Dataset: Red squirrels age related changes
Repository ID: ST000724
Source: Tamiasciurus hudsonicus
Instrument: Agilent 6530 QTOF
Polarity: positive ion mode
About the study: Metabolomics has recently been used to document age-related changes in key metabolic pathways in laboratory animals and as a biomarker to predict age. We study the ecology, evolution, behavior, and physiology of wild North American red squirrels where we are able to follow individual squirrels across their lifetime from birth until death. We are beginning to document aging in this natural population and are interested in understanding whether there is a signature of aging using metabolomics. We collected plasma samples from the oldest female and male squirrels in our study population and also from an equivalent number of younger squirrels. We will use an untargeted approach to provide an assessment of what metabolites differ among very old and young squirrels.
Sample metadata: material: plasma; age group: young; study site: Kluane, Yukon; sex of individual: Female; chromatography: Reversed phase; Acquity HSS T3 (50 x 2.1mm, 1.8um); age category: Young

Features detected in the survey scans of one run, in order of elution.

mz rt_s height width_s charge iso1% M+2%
818.507 1116 9.2e3 4 1 51 19
491.138 1116 7.5e3 6 1 32 -
521.172 1116 6.2e3 6 - - -
873.406 1116 6.0e3 5 1 59 -
386.291 1116 5.3e3 7 - - -
490.132 1116 3.4e3 6 - - -
996.474 1116 3.4e3 6 1 70 40
358.295 1116 3.3e3 4 - - -
927.346 1116 3.1e3 4 1 43 39
674.301 1116 3.0e3 3 - - -
285.189 1116 1.2e4 5 1 19 -
475.171 1116 7.5e3 6 1 32 14
851.402 1116 3.1e3 4 - - -
418.263 1117 5.1e3 5 - - -
213.186 1117 3.1e3 3 - - -
940.316 1117 2.8e3 8 - - -
941.861 1117 2.8e3 7 - - -
852.659 1117 2.8e3 6 - - -
942.060 1118 3.5e3 5 - - -
852.061 1118 3.1e3 8 - - -
852.462 1119 3.7e3 5 - - -
906.490 1119 4.8e3 7 1 27 -
906.292 1119 3.6e3 9 - - -
852.260 1119 3.6e3 8 - - -
319.225 1119 3.1e3 10 - - -
906.689 1120 4.6e3 7 - - -
327.215 1120 1.1e4 5 1 20 -
906.892 1120 3.9e3 7 - - -
295.224 1121 3.9e3 14 - - -
305.233 1121 3.0e3 3 - - -
456.333 1121 1.5e4 5 1 34 9
199.169 1121 1.1e4 5 1 21 -
181.158 1121 7.2e3 5 - - -
239.163 1121 7.1e3 6 1 16 -
359.221 1121 3.3e3 7 1 26 -
272.223 1122 5.1e3 5 - - -
237.184 1122 4.3e3 5 - - -
254.212 1122 2.9e3 3 - - -
163.148 1122 2.9e3 5 - - -
337.235 1122 4.9e3 5 1 29 -
294.205 1123 7.8e3 5 - - -
582.382 1123 3.9e3 3 - - -
343.226 1124 9.8e3 5 1 25 -
303.228 1124 3.4e3 5 - - -
321.235 1124 3.0e3 5 - - -
140.993 1124 2.8e3 36 - - -
519.327 1126 3.3e3 5 1 34 -
357.194 1126 8.8e3 5 1 26 -
215.165 1127 1.5e4 5 1 14 -
137.132 1127 4.7e3 5 - - -
479.316 1127 3.8e3 4 - - -
277.179 1127 1.3e4 6 1 20 -
197.153 1127 3.0e3 5 - - -
147.573 1127 2.9e3 5 - - -
265.178 1127 2.8e3 8 - - -
293.178 1128 3.3e3 4 - - -
342.264 1129 1.5e4 5 - - -
251.165 1129 6.8e3 6 1 22 -
330.264 1130 5.3e3 6 - - -
291.159 1130 8.0e3 3 1 21 -
296.222 1130 3.2e3 8 - - -
329.232 1131 3.6e3 4 - - -
352.228 1131 3.0e3 4 - - -
351.216 1132 1.5e4 5 - - -
367.246 1132 1.1e4 9 - - -
620.401 1132 4.5e3 6 1 41 -
311.221 1132 3.7e3 5 1 34 -
923.192 1132 2.9e3 5 - - -
375.218 1133 8.8e3 5 1 24 -
352.224 1133 3.1e3 4 - - -
357.205 1133 1.2e4 7 1 20 -
397.201 1133 5.8e3 5 1 29 -
321.207 1134 3.2e3 3 - - -
198.185 1134 3.1e3 4 - - -
317.212 1135 6.6e3 7 1 25 -
253.179 1135 6.0e3 6 1 17 -
651.371 1135 3.2e3 6 1 38 -
213.185 1135 4.3e3 6 - - -
335.221 1136 1.2e4 9 - - -
371.221 1136 5.1e3 5 - - -
295.227 1136 3.3e3 12 - - -
950.310 1138 3.0e3 5 - - -
318.262 1138 3.1e3 3 - - -
355.246 1139 6.1e3 5 1 19 -
309.662 1140 5.3e3 6 2 42 -
404.333 1140 4.6e3 6 - - -
602.351 1141 7.3e3 6 1 38 16
250.186 1141 9.2e3 4 - - -
121.099 1141 3.9e3 5 - - -
135.117 1142 1.4e4 5 1 14 -
153.128 1142 1.3e4 5 1 16 -
265.177 1142 4.9e3 5 - - -
95.086 1142 3.3e3 4 - - -
151.147 1142 3.0e3 5 - - -
477.300 1142 1.7e4 5 1 30 -
244.229 1142 6.1e3 6 1 21 -
311.161 1142 5.7e3 4 - - -
144.586 1142 4.2e3 5 - - -
253.179 1143 7.2e3 5 1 19 -
441.228 1143 3.8e3 6 1 37 -
